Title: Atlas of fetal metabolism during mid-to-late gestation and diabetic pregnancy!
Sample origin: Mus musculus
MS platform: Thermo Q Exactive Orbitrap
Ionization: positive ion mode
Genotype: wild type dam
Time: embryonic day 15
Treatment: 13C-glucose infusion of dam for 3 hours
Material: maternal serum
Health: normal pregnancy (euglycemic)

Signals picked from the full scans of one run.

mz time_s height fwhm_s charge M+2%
189.086 504 4.1e4 19 - -
212.115 504 3.8e4 25 - -
212.071 504 3.0e4 16 - -
332.056 504 2.2e4 19 - -
195.042 507 3.3e5 19 - -
236.089 507 1.6e5 19 - -
205.081 507 1.6e5 12 - -
446.178 507 1.1e5 16 - -
146.027 507 9.3e4 19 - -
360.148 507 7.4e4 29 - -
371.996 507 7.0e4 12 - -
230.139 507 5.0e4 96 - -
663.075 507 4.8e4 12 - -
665.071 507 4.7e4 16 - -
257.061 507 4.7e4 19 - -
473.009 507 4.5e4 45 - -
313.068 507 3.7e4 16 - -
257.074 510 1.7e5 19 - -
305.144 510 9.8e4 16 - -
370.998 510 8.5e4 13 - -
172.071 510 5.3e4 16 - -
472.008 510 4.5e4 42 - -
428.035 510 4.2e4 13 - -
332.155 510 4.0e4 13 - -
235.142 510 3.8e4 16 - -
235.043 510 3.7e4 22 - -
523.070 510 3.4e4 19 - -
262.037 510 3.2e4 12 - -
210.060 510 2.9e4 16 - -
206.066 510 2.4e4 48 - -
191.102 510 2.4e4 38 - -
146.081 510 2.4e4 35 - -
180.159 510 2.2e4 22 - -
263.012 513 3.1e5 16 - -
212.043 513 2.2e5 13 - -
168.029 513 1.1e5 16 - -
555.089 513 6.8e4 16 - -
231.097 513 6.4e4 16 - -
326.126 513 4.9e4 13 - -
541.080 513 2.1e4 13 - -
251.069 513 1.9e4 25 - -
331.052 516 1.8e5 38 - -
180.086 516 1.2e5 26 - -
175.082 516 9.8e4 16 - -
191.066 516 8.0e4 16 - -
255.064 516 6.7e4 13 - -
177.086 516 5.0e4 80 - -
255.008 516 4.5e4 19 - -
109.076 516 4.3e4 19 - -
365.104 516 4.2e4 19 - -
257.152 516 3.9e4 74 - -
110.071 516 3.4e4 41 - -
160.096 516 2.6e4 38 - -
371.186 519 2.6e5 26 - -
122.027 519 1.8e5 96 - -
323.180 519 9.7e4 16 - -
429.978 519 7.4e4 51 - -
329.200 519 4.9e4 13 - -
669.220 519 4.8e4 22 - -
337.152 519 4.7e4 19 - -
430.194 519 4.1e4 19 - -
822.951 519 4.1e4 33 - -
458.225 519 3.2e4 16 - -
329.082 519 2.9e4 35 - -
393.055 519 2.6e4 32 - -
370.182 519 2.1e4 16 - -
309.165 523 4.0e5 16 1 16
234.076 523 3.4e5 23 - -
263.087 523 3.1e5 20 - -
315.184 523 2.3e5 16 - -
393.118 523 1.5e5 20 - -
376.141 523 1.2e5 20 - -
315.157 523 9.9e4 38 - -
285.068 523 9.9e4 13 - -
157.080 523 6.3e4 42 - -
250.050 523 5.8e4 19 - -
588.231 523 4.6e4 16 - -
374.193 523 3.3e4 19 - -
186.106 523 2.8e4 32 - -
526.153 523 2.6e4 13 - -
248.169 523 1.9e4 32 - -
329.094 526 7.3e4 26 - -
122.081 526 6.5e4 52 - -
231.061 526 6.3e4 16 - -
312.175 526 4.8e4 13 - -
339.036 526 3.6e4 32 - -
314.935 526 3.5e4 19 - -
354.040 526 1.9e4 16 - -
136.042 526 1.9e4 22 - -
276.155 529 3.1e5 17 - -
262.103 529 1.1e5 16 - -
164.008 529 9.3e4 13 - -
823.041 529 5.0e4 20 - -
223.092 529 4.9e4 26 - -
848.014 529 3.8e4 26 - -
429.020 532 1.0e5 45 - -
293.231 539 3.8e5 32 1 -
293.039 539 3.5e5 26 - -
292.959 539 2.8e5 26 - -
293.110 539 2.5e5 26 1 -
293.164 539 1.5e5 19 - -
176.961 539 1.1e5 42 - -
756.314 539 7.4e4 42 - -
526.997 539 6.8e4 35 - -
350.154 539 6.7e4 16 - -
654.767 539 6.2e4 19 - -
536.818 539 5.0e4 16 - -
294.114 539 4.2e4 13 - -
293.044 542 3.8e5 45 - -
196.961 542 3.5e5 13 - -
438.841 542 2.5e5 16 - -
293.119 542 1.9e5 26 - -
414.882 542 1.9e5 23 - -
98.984 542 1.8e5 13 - -
293.026 542 1.5e5 19 - -
531.862 542 1.4e5 16 - -
336.892 542 1.3e5 26 - -
514.836 542 1.2e5 16 - -
218.942 542 1.1e5 16 - -
102.054 542 1.1e5 29 - -
296.104 542 1.1e5 29 - -
400.899 542 9.2e4 16 - -
116.011 542 8.6e4 13 - -
120.966 542 7.6e4 13 - -
414.895 542 6.1e4 13 - -
629.838 542 5.1e4 16 - -
756.443 542 4.8e4 36 - -
88.039 542 3.6e4 23 - -
193.988 542 3.6e4 39 - -
454.815 542 3.5e4 13 - -
329.004 542 2.9e4 80 - -
292.967 546 3.8e5 23 - -
198.097 546 2.4e5 16 - -
293.133 546 1.4e5 23 - -
353.919 546 1.3e5 26 - -
293.124 546 9.3e4 19 - -
608.995 546 4.1e4 32 - -
327.007 546 2.6e4 83 - -
90.092 546 2.5e4 58 - -
706.972 546 2.3e4 16 - -
146.044 549 3.4e5 16 - -
823.156 549 7.8e4 16 - -
736.536 549 6.4e4 29 - -
203.052 549 4.0e4 13 - -
273.954 549 3.6e4 26 - -
436.877 549 2.8e4 23 - -
100.076 549 2.8e4 86 - -
717.431 549 2.6e4 26 - -
252.143 549 2.1e4 80 - -
511.019 552 2.5e5 42 1 -
256.927 552 1.2e5 32 - -
293.129 552 1.2e5 32 - -
365.154 552 8.7e4 13 - -
358.875 552 7.7e4 32 - -
338.900 552 5.6e4 35 - -
198.076 552 5.4e4 13 - -
280.048 552 5.0e4 16 - -
530.034 552 2.8e4 35 - -
74.097 555 1.8e5 19 - -
278.909 555 7.6e4 25 - -
131.118 555 5.6e4 16 - -
728.954 555 4.8e4 39 - -
508.001 555 4.5e4 13 - -
224.185 555 2.3e4 22 - -
353.133 558 7.2e4 19 - -
240.924 558 7.0e4 42 - -
799.012 558 3.7e4 22 - -
650.952 558 3.6e4 19 - -
125.071 558 3.0e4 86 - -
149.083 558 2.5e4 22 - -
219.174 562 4.3e4 96 - -
198.943 562 4.1e4 22 - -
630.977 562 3.5e4 13 - -
415.031 562 3.1e4 38 - -
432.058 562 2.9e4 42 - -
112.087 562 2.4e4 25 - -
105.074 562 2.1e4 19 - -
413.043 565 4.0e5 48 1 -
343.191 565 3.6e5 16 - -
315.184 565 3.1e5 16 - -
295.149 565 1.5e5 19 1 -
234.076 565 1.4e5 32 - -
142.948 565 9.4e4 29 - -
301.169 565 8.1e4 19 - -
340.181 565 7.0e4 13 - -
312.174 565 6.6e4 13 - -
533.002 565 4.0e4 22 - -
349.006 565 2.6e4 13 - -
164.091 565 2.5e4 16 - -
570.986 565 2.5e4 16 - -
147.112 565 2.3e4 13 - -
291.129 568 9.5e4 13 - -
729.093 568 4.3e4 13 - -
616.174 568 3.7e4 29 - -
314.181 568 3.2e4 13 - -
228.195 568 2.6e4 19 - -
337.048 571 1.2e5 19 - -
435.024 571 1.1e5 19 1 -
205.118 571 8.7e4 13 - -
318.058 571 3.0e4 25 - -
